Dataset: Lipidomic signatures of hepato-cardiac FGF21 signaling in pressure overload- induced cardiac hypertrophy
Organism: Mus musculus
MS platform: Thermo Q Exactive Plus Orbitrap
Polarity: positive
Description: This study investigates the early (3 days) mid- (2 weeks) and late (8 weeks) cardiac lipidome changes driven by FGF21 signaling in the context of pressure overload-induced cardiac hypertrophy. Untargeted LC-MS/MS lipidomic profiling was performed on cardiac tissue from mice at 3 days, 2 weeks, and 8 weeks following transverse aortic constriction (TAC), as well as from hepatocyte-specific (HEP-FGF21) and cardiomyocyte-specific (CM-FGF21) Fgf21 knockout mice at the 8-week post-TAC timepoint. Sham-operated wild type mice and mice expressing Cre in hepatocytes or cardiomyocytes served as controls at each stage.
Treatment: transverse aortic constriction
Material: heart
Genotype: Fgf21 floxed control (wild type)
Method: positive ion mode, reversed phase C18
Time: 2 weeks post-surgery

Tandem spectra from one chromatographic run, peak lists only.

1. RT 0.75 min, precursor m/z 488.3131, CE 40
#m/z,INTENSITY
60.0816,0.069
85.1017,0.040
102.1280,1.000

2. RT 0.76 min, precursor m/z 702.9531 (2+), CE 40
#m/z,INTENSITY
99.0445,0.051
102.0916,0.056
123.1169,0.182
140.1433,0.069
145.0496,0.105
202.1072,0.225
216.1231,0.129
285.1823,0.049
636.9305,0.068
702.9526,1.000

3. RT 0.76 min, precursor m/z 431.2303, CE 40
#m/z,INTENSITY
81.0704,0.413
84.0813,1.000
88.1127,0.512
102.0916,0.887
123.1169,0.711
127.1238,0.381
145.0492,0.449
202.1076,0.502
244.2946,0.387
385.4699,0.389

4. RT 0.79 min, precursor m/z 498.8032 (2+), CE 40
#m/z,INTENSITY
81.0704,0.434
84.0813,0.462
102.0917,0.277
123.1169,0.437
187.1116,0.522
202.1069,0.436
216.1227,0.695
391.7427,0.545
398.2674,0.334
498.8021,1.000

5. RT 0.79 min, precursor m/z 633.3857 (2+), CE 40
#m/z,INTENSITY
99.0445,0.097
102.0916,0.100
123.1168,0.237
145.0494,0.226
159.0651,0.115
202.1069,0.472
216.1227,0.207
285.1804,0.079
526.3221,0.082
633.3849,1.000

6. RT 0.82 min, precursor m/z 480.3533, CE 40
#m/z,INTENSITY
88.1126,1.000
102.1282,0.506
190.9828,0.484
219.0062,0.495
240.0573,0.546
378.6904,0.513
438.0686,0.510
463.0500,0.511

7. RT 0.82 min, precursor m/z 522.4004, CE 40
#m/z,INTENSITY
69.7288,0.049
69.7325,0.050
75.7799,0.042
78.4265,0.039
88.1126,1.000
88.2599,0.040
99.3153,0.040
102.1280,0.069
106.1162,0.043
204.6353,0.045

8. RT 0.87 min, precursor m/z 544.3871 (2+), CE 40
#m/z,INTENSITY
86.0968,0.392
87.0449,0.178
88.1123,0.209
89.0603,0.514
102.1284,0.173
104.1072,0.482
133.0858,0.233
184.0730,1.000
185.0769,0.334
186.0773,0.154

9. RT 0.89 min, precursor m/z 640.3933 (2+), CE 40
#m/z,INTENSITY
99.0444,0.168
102.0916,0.128
115.0391,0.109
123.1168,0.265
145.0494,0.116
159.0649,0.210
202.1070,0.285
216.1226,0.438
533.3309,0.183
640.3919,1.000

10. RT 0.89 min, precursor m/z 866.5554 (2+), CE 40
#m/z,INTENSITY
123.1168,0.100
145.0492,0.099
159.0651,0.065
166.1579,0.029
184.1692,0.061
202.1067,0.184
216.1226,0.131
284.1844,0.037
285.1801,0.090
866.5470,1.000

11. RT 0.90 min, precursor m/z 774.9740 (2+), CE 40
#m/z,INTENSITY
123.1168,0.151
145.0494,0.179
159.0639,0.077
202.1070,0.339
216.1231,0.154
284.1841,0.060
285.1792,0.074
574.3697,0.043
667.9114,0.051
774.9722,1.000

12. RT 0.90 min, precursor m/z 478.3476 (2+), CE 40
#m/z,INTENSITY
69.0740,0.254
73.0288,0.344
84.0814,0.245
87.0446,0.238
88.1125,1.000
89.0602,0.747
96.5870,0.264
102.1280,0.236
133.0860,0.356
667.8766,0.239

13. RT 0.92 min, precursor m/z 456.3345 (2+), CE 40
#m/z,INTENSITY
68.4023,0.656
72.0814,0.960
73.0291,0.333
88.1128,1.000
89.0603,0.680
102.1280,0.446
133.0863,0.446
368.2950,0.652
417.5876,0.232
439.3686,0.316

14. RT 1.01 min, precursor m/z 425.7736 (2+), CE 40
#m/z,INTENSITY
68.7458,0.056
81.0704,0.200
84.0813,0.295
123.1167,0.252
145.0494,0.178
184.1328,0.151
202.1070,0.405
284.6821,0.111
384.7355,0.205
425.7734,1.000

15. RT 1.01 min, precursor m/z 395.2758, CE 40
#m/z,INTENSITY
69.0707,0.023
75.0067,0.020
81.0702,0.032
81.9998,0.023
123.1173,0.023
238.7834,0.022
288.8206,0.024
382.4374,0.025
395.2756,1.000

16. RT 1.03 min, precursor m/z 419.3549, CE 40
#m/z,INTENSITY
57.0707,0.418
71.0862,0.836
85.1017,0.353
149.0237,1.000
226.8796,0.263

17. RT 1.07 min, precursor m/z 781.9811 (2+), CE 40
#m/z,INTENSITY
115.0383,0.071
123.1168,0.180
145.0494,0.144
159.0647,0.157
202.1070,0.273
216.1227,0.292
285.1801,0.079
298.1994,0.072
674.9207,0.142
781.9796,1.000

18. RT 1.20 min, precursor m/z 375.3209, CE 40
#m/z,INTENSITY
103.0625,0.993
310.8997,1.000
356.8990,0.887

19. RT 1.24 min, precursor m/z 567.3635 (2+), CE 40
#m/z,INTENSITY
81.0704,0.326
84.0813,0.457
102.0917,0.094
104.1074,0.230
123.1169,0.319
145.0493,0.406
202.1071,0.811
284.1851,0.093
526.3205,0.177
567.3639,1.000

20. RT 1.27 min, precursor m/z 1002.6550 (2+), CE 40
#m/z,INTENSITY
184.0730,1.000
262.9561,0.153
478.3279,0.166
496.3385,0.239
755.4916,0.150
1002.6536,0.581
1406.8761,0.135
1901.2142,0.175
1902.2037,0.428
1903.1953,0.184

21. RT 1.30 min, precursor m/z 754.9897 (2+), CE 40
#m/z,INTENSITY
104.1073,1.000
105.1108,0.056
124.9998,0.074
184.0732,0.263
478.3285,0.069
496.3377,0.090
910.5283,0.046
1013.6262,0.056
1397.5724,0.035
1406.8491,0.051

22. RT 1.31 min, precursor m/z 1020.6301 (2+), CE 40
#m/z,INTENSITY
164.2242,0.093
184.0728,1.000
185.0770,0.092
496.3392,0.418
497.3425,0.163
513.4526,0.091
1048.5927,0.151
1544.9292,0.120
1545.9457,0.118
1877.5875,0.126

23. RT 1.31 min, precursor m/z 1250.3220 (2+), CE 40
#m/z,INTENSITY
184.0729,0.351
249.8013,0.284
622.8873,0.323
1002.6632,0.459
1003.1511,1.000
2090.8142,0.322

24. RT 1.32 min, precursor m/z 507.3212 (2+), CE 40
#m/z,INTENSITY
72.0814,0.062
86.0969,0.361
104.1073,1.000
125.0006,0.067
182.9902,0.076
478.3285,0.118
498.3203,0.104
507.3275,0.150
871.7281,0.060
961.8036,0.064

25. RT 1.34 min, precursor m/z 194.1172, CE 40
#m/z,INTENSITY
58.0659,0.226
107.0493,0.147
135.0439,1.000
149.0589,0.046
152.0707,0.030
176.1067,0.054
194.1172,1.000

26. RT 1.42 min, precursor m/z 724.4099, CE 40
#m/z,INTENSITY
88.1125,1.000

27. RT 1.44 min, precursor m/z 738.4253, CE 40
#m/z,INTENSITY
60.0816,0.062
85.1017,0.080
102.1280,1.000

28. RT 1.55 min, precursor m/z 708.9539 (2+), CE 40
#m/z,INTENSITY
99.0445,0.048
102.0915,0.060
123.1168,0.191
145.0493,0.210
202.1071,0.381
285.1807,0.092
485.2858,0.056
667.9122,0.134
668.4153,0.063
708.9523,1.000

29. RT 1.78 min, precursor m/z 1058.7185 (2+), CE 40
#m/z,INTENSITY
182.9903,0.134
184.0730,1.000
262.9558,0.160
506.3594,0.141
524.3698,0.245
797.5353,0.145
1058.7190,0.641
2013.3699,0.154
2014.3268,0.478
2015.2843,0.194

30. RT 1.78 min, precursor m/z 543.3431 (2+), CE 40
#m/z,INTENSITY
86.0970,0.183
104.1073,1.000
172.9522,0.041
180.9569,0.062
184.0732,0.066
198.9676,0.102
506.3586,0.056
513.8052,0.082
543.3437,0.399
982.5751,0.036

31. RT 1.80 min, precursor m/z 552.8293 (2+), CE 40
#m/z,INTENSITY
86.0969,0.612
102.0916,0.135
104.1072,1.000
124.9998,0.212
184.0729,0.897
506.3574,0.267
524.3687,0.165
525.2610,0.132
580.2900,0.108
581.2877,0.176

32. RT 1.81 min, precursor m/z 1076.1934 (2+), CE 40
#m/z,INTENSITY
184.0730,1.000
506.3633,0.132
524.3693,0.838
525.2627,0.140
525.3753,0.184
1076.1881,0.164
1104.6481,0.177
1105.6484,0.129
1628.0190,0.292
1629.0135,0.371

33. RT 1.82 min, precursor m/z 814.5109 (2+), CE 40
#m/z,INTENSITY
124.9993,0.327
184.0728,1.000
259.0002,0.111
348.7555,0.103
506.3626,0.117
524.3698,0.765
525.3770,0.123
581.2930,0.114
1025.4397,0.105
1104.6559,0.261

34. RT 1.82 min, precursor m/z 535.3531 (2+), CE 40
#m/z,INTENSITY
86.0969,0.376
96.0812,0.082
104.1073,1.000
114.0913,0.066
262.9563,0.079
505.8216,0.087
506.3584,0.134
526.3480,0.104
535.3571,0.337
653.6384,0.064

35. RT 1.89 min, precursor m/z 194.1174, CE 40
#m/z,INTENSITY
58.0659,0.215
107.0494,0.138
135.0439,0.875
148.1120,0.028
149.0596,0.041
152.0704,0.049
176.1063,0.050
192.0000,0.030
194.1171,1.000

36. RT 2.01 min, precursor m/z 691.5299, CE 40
#m/z,INTENSITY
85.0962,0.023
306.2073,0.023
378.6973,0.027
453.2964,0.030
691.5289,1.000

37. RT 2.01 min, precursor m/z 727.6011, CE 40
#m/z,INTENSITY
59.0612,1.000
184.0737,0.052

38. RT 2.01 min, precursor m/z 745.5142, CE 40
#m/z,INTENSITY
56.9657,0.174
149.0117,0.041
295.1934,0.447
313.2041,1.000
331.2148,0.359
336.2220,0.061
369.2313,0.116
387.2411,0.130
415.2350,0.570
582.3105,0.043

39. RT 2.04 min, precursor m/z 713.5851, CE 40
#m/z,INTENSITY
54.9438,0.869
96.1246,0.891
117.1183,0.907
524.6204,1.000

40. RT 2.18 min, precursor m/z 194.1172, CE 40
#m/z,INTENSITY
58.0659,0.184
107.0492,0.141
133.0639,0.041
134.0956,0.045
135.0439,0.863
148.1110,0.036
149.0594,0.032
176.1064,0.043
194.1170,1.000

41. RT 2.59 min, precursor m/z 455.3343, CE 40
#m/z,INTENSITY
184.9685,0.025
190.8313,0.027
278.8453,0.027
332.1288,0.027
373.2344,0.026
455.3324,1.000

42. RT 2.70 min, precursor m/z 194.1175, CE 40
#m/z,INTENSITY
58.0659,0.244
107.0492,0.184
135.0438,0.871
148.1109,0.028
152.0704,0.040
176.1062,0.039
194.1170,1.000

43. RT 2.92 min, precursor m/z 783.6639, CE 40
#m/z,INTENSITY
59.0612,1.000

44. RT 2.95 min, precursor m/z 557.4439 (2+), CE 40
#m/z,INTENSITY
112.0282,0.230
131.0013,0.124
149.0120,0.113
223.0477,0.120
245.1586,0.070
323.2231,0.123
341.2356,0.227
359.2459,0.067
378.2881,1.000
378.7892,0.224

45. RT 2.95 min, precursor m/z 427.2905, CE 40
#m/z,INTENSITY
69.0708,0.047
103.0242,0.094
131.0192,0.048
133.0347,0.367
143.0185,0.050
151.0451,0.075
161.0292,1.000
361.2787,0.050
409.2821,0.050
427.2871,0.427

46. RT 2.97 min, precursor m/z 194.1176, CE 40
#m/z,INTENSITY
58.0660,0.190
107.0494,0.143
134.0958,0.028
135.0439,0.818
176.1071,0.026
194.1172,1.000

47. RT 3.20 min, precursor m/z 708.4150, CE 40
#m/z,INTENSITY
88.1126,1.000

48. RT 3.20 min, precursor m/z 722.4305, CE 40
#m/z,INTENSITY
60.0816,0.085
85.1018,0.043
102.1280,1.000

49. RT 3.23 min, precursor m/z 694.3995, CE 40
#m/z,INTENSITY
57.0707,0.049
74.0971,1.000

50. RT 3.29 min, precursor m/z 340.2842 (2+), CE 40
#m/z,INTENSITY
57.0707,0.091
58.0660,0.676
81.0705,0.245
84.0812,0.128
102.0916,0.158
123.1168,0.310
258.1695,0.299
283.2625,0.347
340.2838,1.000
397.3046,0.066

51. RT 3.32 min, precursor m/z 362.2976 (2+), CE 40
#m/z,INTENSITY
57.0707,0.074
62.0608,0.110
81.0704,0.270
84.0812,0.146
102.0916,1.000
123.1167,0.302
283.2620,0.327
302.1953,0.129
340.3198,0.241
362.2967,0.934

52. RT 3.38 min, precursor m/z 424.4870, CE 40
#m/z,INTENSITY
57.0706,0.091
88.1124,0.101
89.0599,0.055
102.0914,0.041
133.0863,0.035
228.2679,0.085
239.1477,0.054
264.2012,0.028
370.8992,0.028
424.4857,1.000

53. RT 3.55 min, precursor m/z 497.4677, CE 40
#m/z,INTENSITY
88.1126,1.000

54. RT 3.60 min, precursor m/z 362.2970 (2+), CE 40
#m/z,INTENSITY
58.0660,0.160
81.0704,0.203
85.0654,0.148
102.0917,0.297
123.1170,0.209
202.1070,0.323
283.2621,0.452
312.2527,0.426
340.3203,0.285
362.2970,1.000

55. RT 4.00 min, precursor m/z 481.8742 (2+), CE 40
#m/z,INTENSITY
81.0704,0.245
84.0814,0.187
102.0917,0.246
123.1169,0.228
140.1433,0.132
145.0493,0.122
202.1071,0.249
283.2626,0.259
340.3201,0.256
481.8726,1.000

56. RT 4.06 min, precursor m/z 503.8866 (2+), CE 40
#m/z,INTENSITY
81.0704,0.254
84.0813,0.212
102.0916,0.992
123.1170,0.197
202.1070,0.157
283.2624,0.238
340.3199,0.302
503.8849,1.000
585.3744,0.084
823.6014,0.088

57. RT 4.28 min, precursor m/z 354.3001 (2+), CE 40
#m/z,INTENSITY
58.0660,0.625
59.0500,0.127
81.0705,0.226
102.0918,0.193
103.0757,0.409
123.1169,0.304
258.1700,0.248
311.2940,0.262
354.2994,1.000
368.3513,0.182

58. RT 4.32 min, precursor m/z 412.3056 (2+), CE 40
#m/z,INTENSITY
81.0705,0.247
84.0811,0.169
99.0444,0.117
102.0916,0.233
123.1168,0.277
145.0493,0.274
202.1072,0.438
283.2626,0.304
340.3191,0.285
412.3052,1.000

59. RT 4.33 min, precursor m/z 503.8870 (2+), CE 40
#m/z,INTENSITY
81.0705,0.180
84.0813,0.263
102.0917,0.251
123.1169,0.181
145.0494,0.110
202.1070,0.237
283.2624,0.247
340.3202,0.256
503.8855,1.000
585.3740,0.093

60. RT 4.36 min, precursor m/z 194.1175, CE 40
#m/z,INTENSITY
58.0660,0.239
68.9610,0.065
107.0495,0.190
134.0964,0.042
135.0440,0.956
148.1116,0.066
149.0601,0.061
152.0706,0.050
176.1071,0.036
194.1172,1.000

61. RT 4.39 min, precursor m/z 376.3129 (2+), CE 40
#m/z,INTENSITY
62.0609,0.106
81.0705,0.238
84.0814,0.156
95.0860,0.075
102.0917,1.000
123.1169,0.337
302.1951,0.136
311.2938,0.277
368.3518,0.231
376.3128,0.898

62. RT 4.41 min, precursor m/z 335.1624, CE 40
#m/z,INTENSITY
53.0305,0.366
60.0815,0.428
63.0615,0.302
69.0261,0.844
69.0293,0.502
102.1280,1.000
133.0880,0.381
239.8266,0.357
332.0500,0.359

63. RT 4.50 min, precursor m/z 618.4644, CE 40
#m/z,INTENSITY
55.2200,0.035
70.4363,0.040
78.2190,0.035
88.1126,1.000
102.1278,0.043
128.4836,0.036
128.7103,0.039
180.5121,0.039
182.5927,0.038
505.2097,0.040

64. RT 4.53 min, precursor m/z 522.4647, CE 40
#m/z,INTENSITY
88.1126,1.000

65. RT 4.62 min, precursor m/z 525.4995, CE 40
#m/z,INTENSITY
88.1126,1.000

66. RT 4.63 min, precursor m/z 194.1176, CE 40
#m/z,INTENSITY
58.0660,0.213
107.0493,0.179
133.0644,0.044
135.0439,0.874
148.1115,0.073
149.0598,0.037
172.8377,0.038
176.1066,0.052
194.1172,1.000

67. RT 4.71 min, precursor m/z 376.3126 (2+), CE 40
#m/z,INTENSITY
57.0708,0.165
58.0661,0.155
81.0703,0.172
102.0918,0.268
123.1171,0.200
202.1066,0.253
311.2937,0.368
326.2679,0.374
368.3513,0.262
376.3129,1.000

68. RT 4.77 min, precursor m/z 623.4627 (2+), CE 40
#m/z,INTENSITY
91.0548,0.961
93.0702,0.482
95.0861,0.748
102.0918,0.698
123.1167,1.000
131.0856,0.696
202.1067,0.947
283.2619,0.696
340.3210,0.642
495.3420,0.539

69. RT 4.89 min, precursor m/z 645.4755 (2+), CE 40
#m/z,INTENSITY
102.0916,0.605
123.1168,0.141
145.0495,0.037
202.1069,0.073
283.2623,0.166
284.1846,0.057
340.3199,0.200
645.4764,1.000
868.5469,0.042
1106.7723,0.039

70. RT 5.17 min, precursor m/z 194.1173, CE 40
#m/z,INTENSITY
58.0660,0.229
105.0699,0.030
107.0491,0.170
133.0641,0.028
135.0438,0.835
148.1119,0.046
149.0591,0.044
154.0214,0.031
176.1075,0.052
194.1172,1.000

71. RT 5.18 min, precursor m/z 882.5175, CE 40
#m/z,INTENSITY
71.0736,0.048
86.0970,0.310
87.1000,0.045
98.9844,0.048
124.9999,0.240
184.0731,1.000
185.0766,0.195
186.0774,0.070
283.0189,0.202
622.4872,0.065

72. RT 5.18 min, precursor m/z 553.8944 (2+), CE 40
#m/z,INTENSITY
81.0704,0.229
84.0813,0.237
102.0917,0.331
123.1171,0.204
145.0493,0.397
202.1069,0.715
283.2624,0.288
340.3203,0.357
553.8935,1.000
823.6013,0.140

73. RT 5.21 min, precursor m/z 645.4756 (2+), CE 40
#m/z,INTENSITY
102.0916,0.211
123.1169,0.143
145.0496,0.072
184.1693,0.102
202.1069,0.161
283.2625,0.205
285.1797,0.064
340.3203,0.233
494.8807,0.060
645.4755,1.000

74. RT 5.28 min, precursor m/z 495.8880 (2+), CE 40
#m/z,INTENSITY
81.0705,0.255
84.0813,0.265
102.0917,0.357
123.1168,0.252
140.1431,0.154
145.0491,0.154
202.1071,0.271
311.2935,0.351
368.3511,0.239
495.8878,1.000

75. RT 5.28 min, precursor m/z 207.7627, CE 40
#m/z,INTENSITY
62.8992,0.762
84.0117,0.887
96.0817,0.722
97.1163,0.835
137.1085,0.724
149.0598,1.000

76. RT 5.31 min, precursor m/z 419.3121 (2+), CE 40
#m/z,INTENSITY
81.0705,0.310
84.0811,0.244
102.0916,0.351
123.1167,0.413
159.0648,0.237
216.1225,0.472
283.2625,0.385
312.2528,0.287
340.3205,0.339
419.3122,1.000

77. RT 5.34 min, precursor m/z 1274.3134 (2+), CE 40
#m/z,INTENSITY
184.0729,0.340
502.3272,0.169
550.3274,0.331
551.3324,0.063
830.5610,0.054
1133.6874,0.072
1134.1798,0.097
1274.3073,1.000
1997.3293,0.068
1998.2710,0.075

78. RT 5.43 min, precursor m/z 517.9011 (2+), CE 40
#m/z,INTENSITY
81.0704,0.198
84.0813,0.221
102.0916,1.000
123.1167,0.172
202.1067,0.178
311.2935,0.247
368.3510,0.255
517.9008,0.992
585.3707,0.087
851.6339,0.082

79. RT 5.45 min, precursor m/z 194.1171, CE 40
#m/z,INTENSITY
54.0420,0.032
58.0660,0.207
107.0492,0.162
122.0613,0.028
135.0439,0.780
148.1117,0.035
149.0588,0.035
152.0701,0.047
176.1066,0.045
194.1173,1.000

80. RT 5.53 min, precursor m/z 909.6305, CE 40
#m/z,INTENSITY
88.1125,1.000
184.0733,0.039
623.4992,0.036

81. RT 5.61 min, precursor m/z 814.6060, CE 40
#m/z,INTENSITY
60.0814,0.048
71.0736,0.047
86.0969,0.367
98.9844,0.039
124.9997,0.180
146.9817,0.077
184.0730,1.000
631.4682,0.098
755.4584,0.058
756.5518,0.061

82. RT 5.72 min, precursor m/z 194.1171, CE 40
#m/z,INTENSITY
58.0659,0.258
73.9414,0.035
79.0549,0.037
107.0493,0.138
134.0956,0.039
135.0439,0.939
148.1116,0.036
152.0701,0.043
176.1069,0.043
194.1171,1.000

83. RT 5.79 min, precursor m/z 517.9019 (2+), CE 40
#m/z,INTENSITY
81.0705,0.215
84.0813,0.305
102.0916,0.249
123.1168,0.255
145.0494,0.112
184.1687,0.107
202.1067,0.189
311.2938,0.282
368.3529,0.231
517.9011,1.000

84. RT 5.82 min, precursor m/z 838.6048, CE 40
#m/z,INTENSITY
60.0816,0.042
71.0735,0.049
86.0970,0.302
98.9841,0.031
124.9997,0.192
184.0730,1.000
780.5462,0.057

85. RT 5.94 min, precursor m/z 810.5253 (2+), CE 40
#m/z,INTENSITY
124.9998,0.203
184.0730,1.000
185.0768,0.061
186.0779,0.036
341.3052,0.044
502.3283,0.126
625.5182,0.312

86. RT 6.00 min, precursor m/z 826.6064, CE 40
#m/z,INTENSITY
60.0816,0.043
71.0737,0.051
86.0969,0.325
98.9846,0.038
104.1074,0.037
124.9997,0.185
184.0731,1.000
768.5483,0.043
782.5638,0.046

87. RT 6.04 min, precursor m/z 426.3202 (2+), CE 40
#m/z,INTENSITY
81.0706,0.351
84.0816,0.263
102.0916,0.196
123.1167,0.288
145.0499,0.315
202.1072,0.465
311.2936,0.420
326.2692,1.000
326.7705,0.260
426.3213,0.287

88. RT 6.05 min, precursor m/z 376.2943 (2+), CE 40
#m/z,INTENSITY
73.0292,0.421
81.0705,0.364
84.0813,0.224
102.0916,0.278
123.1170,0.378
130.0862,1.000
283.2623,0.449
340.3202,0.403
376.2941,0.961
540.4236,0.190

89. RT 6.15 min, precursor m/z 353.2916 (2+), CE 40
#m/z,INTENSITY
58.0660,0.116
81.0704,0.112
84.0812,0.138
102.0917,0.139
123.1170,0.116
145.0493,0.203
202.1069,0.344
283.2621,0.208
312.2526,1.000
312.7538,0.263

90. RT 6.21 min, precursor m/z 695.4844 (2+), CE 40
#m/z,INTENSITY
99.0443,0.064
102.0917,0.198
123.1168,0.133
145.0492,0.277
202.1069,0.529
283.2621,0.214
340.3200,0.262
695.4838,1.000
968.5612,0.043
1106.7657,0.057

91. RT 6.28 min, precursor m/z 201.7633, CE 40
#m/z,INTENSITY
51.7905,0.900
57.7996,0.906
101.9401,0.996
135.2923,1.000
159.1126,0.952
176.3351,0.972

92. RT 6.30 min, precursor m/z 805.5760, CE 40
#m/z,INTENSITY
86.0966,0.589
184.0726,1.000
486.6960,0.628
515.2231,0.635

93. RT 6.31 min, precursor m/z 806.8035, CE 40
#m/z,INTENSITY
60.0816,0.050
71.0737,0.035
86.0970,0.274
98.9846,0.039
124.9999,0.200
184.0731,1.000

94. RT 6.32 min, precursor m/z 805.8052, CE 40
#m/z,INTENSITY
60.0816,0.043
86.0969,0.207
98.9845,0.030
124.9998,0.146
184.0730,1.000

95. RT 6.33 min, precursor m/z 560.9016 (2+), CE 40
#m/z,INTENSITY
81.0704,0.272
84.0814,0.343
102.0918,0.330
123.1170,0.343
159.0658,0.183
202.1068,0.269
216.1228,0.337
283.2625,0.352
340.3210,0.323
560.9025,1.000

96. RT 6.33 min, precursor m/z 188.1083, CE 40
#m/z,INTENSITY
58.0134,0.853
65.8891,0.744
110.0506,1.000
151.1811,0.828
173.9540,0.876

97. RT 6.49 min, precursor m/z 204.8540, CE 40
#m/z,INTENSITY
92.9210,0.170
149.0234,1.000
196.1255,0.181
198.8022,0.166

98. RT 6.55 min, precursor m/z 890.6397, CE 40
#m/z,INTENSITY
71.0735,0.037
86.0969,0.271
124.9998,0.206
184.0731,1.000
832.5822,0.105

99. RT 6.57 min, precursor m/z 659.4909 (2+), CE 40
#m/z,INTENSITY
96.5875,0.042
102.0917,0.705
123.1168,0.115
128.1071,0.042
145.0495,0.076
202.1072,0.151
311.2933,0.164
368.3522,0.231
659.4918,1.000
868.5455,0.059

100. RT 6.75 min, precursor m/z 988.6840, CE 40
#m/z,INTENSITY
85.1017,0.060
102.1281,1.000
627.5331,0.059

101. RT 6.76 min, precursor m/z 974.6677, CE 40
#m/z,INTENSITY
88.1126,1.000

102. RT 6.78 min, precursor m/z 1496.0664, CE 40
#m/z,INTENSITY
124.9999,0.224
184.0731,1.000
732.5535,0.407

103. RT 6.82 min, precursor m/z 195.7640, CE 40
#m/z,INTENSITY
78.9631,0.887
87.1096,0.998
124.0933,0.932
136.0755,1.000
136.8301,0.875

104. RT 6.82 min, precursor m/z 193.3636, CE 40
#m/z,INTENSITY
50.4483,0.880
55.4736,0.863
65.3748,0.959
67.3149,0.899
114.1294,0.836
119.4601,0.862
134.5759,1.000
182.7463,0.888

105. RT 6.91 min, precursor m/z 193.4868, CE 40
#m/z,INTENSITY
72.8616,0.761
77.3411,0.809
94.3851,0.903
102.3812,0.828
118.4254,0.787
166.4498,1.000
176.1842,0.836
181.5164,0.971
185.7258,0.852

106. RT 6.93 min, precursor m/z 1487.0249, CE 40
#m/z,INTENSITY
105.0699,0.058
124.9999,0.215
131.0850,0.050
184.0730,1.000
359.2571,0.180
364.2599,0.073
623.5026,0.547
624.5059,0.445
705.5923,0.060
782.5667,0.135

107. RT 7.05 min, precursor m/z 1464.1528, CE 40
#m/z,INTENSITY
124.9998,0.211
184.0730,1.000
185.0766,0.062
705.5906,0.046
706.5980,0.039
758.5677,0.085
759.5717,0.087
1464.1484,0.110

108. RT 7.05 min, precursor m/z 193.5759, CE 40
#m/z,INTENSITY
58.0660,0.373
68.9345,0.596
68.9377,0.244
79.0405,0.232
135.0443,1.000
168.9281,0.243

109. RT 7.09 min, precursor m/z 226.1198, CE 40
#m/z,INTENSITY
56.9115,0.143
86.0970,0.420
124.9998,0.333
184.0731,1.000
226.1202,0.274

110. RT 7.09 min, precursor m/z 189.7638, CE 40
#m/z,INTENSITY
63.7144,0.238
68.5625,1.000
75.8739,0.248
89.2545,0.230
89.8454,0.256
92.0830,0.242
96.5800,0.430
120.5418,0.248
123.2920,0.225
163.4797,0.249

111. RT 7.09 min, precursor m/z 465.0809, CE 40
#m/z,INTENSITY
81.0706,0.793
84.0815,0.521
102.0917,1.000
123.1167,0.494
145.0500,0.423
151.8885,0.444
193.1389,0.600
202.1074,0.571
229.0077,0.405
452.5436,0.428

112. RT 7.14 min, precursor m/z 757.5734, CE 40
#m/z,INTENSITY
67.8953,0.262
69.0455,0.254
86.8846,0.295
184.0733,1.000
189.7968,0.295
211.2456,0.324
300.8063,0.291
663.9450,0.304
688.6623,0.324

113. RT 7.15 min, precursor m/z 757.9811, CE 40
#m/z,INTENSITY
60.0816,0.046
71.0736,0.031
86.0969,0.240
98.9844,0.034
124.9997,0.181
184.0728,1.000

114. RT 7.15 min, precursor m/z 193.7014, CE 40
#m/z,INTENSITY
58.0659,0.304
107.0494,0.241
135.0439,1.000
138.9433,0.187

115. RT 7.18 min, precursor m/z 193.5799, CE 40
#m/z,INTENSITY
50.9616,0.233
58.0659,0.513
118.0069,0.246
135.0440,1.000
169.0908,0.243

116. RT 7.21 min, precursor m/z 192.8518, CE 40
#m/z,INTENSITY
58.9974,0.927
70.0652,0.907
88.0719,0.958
106.0837,0.927
107.9599,0.947
123.0291,0.964
123.0808,0.965
129.0308,0.928
170.1958,1.000
177.9001,0.942

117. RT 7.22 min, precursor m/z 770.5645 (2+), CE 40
#m/z,INTENSITY
124.9998,0.152
184.0731,1.000
185.0769,0.033
601.5104,0.039
770.5712,0.185

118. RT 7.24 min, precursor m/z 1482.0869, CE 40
#m/z,INTENSITY
124.9999,0.216
184.0731,1.000
185.0766,0.058
758.5677,0.207
759.5718,0.209
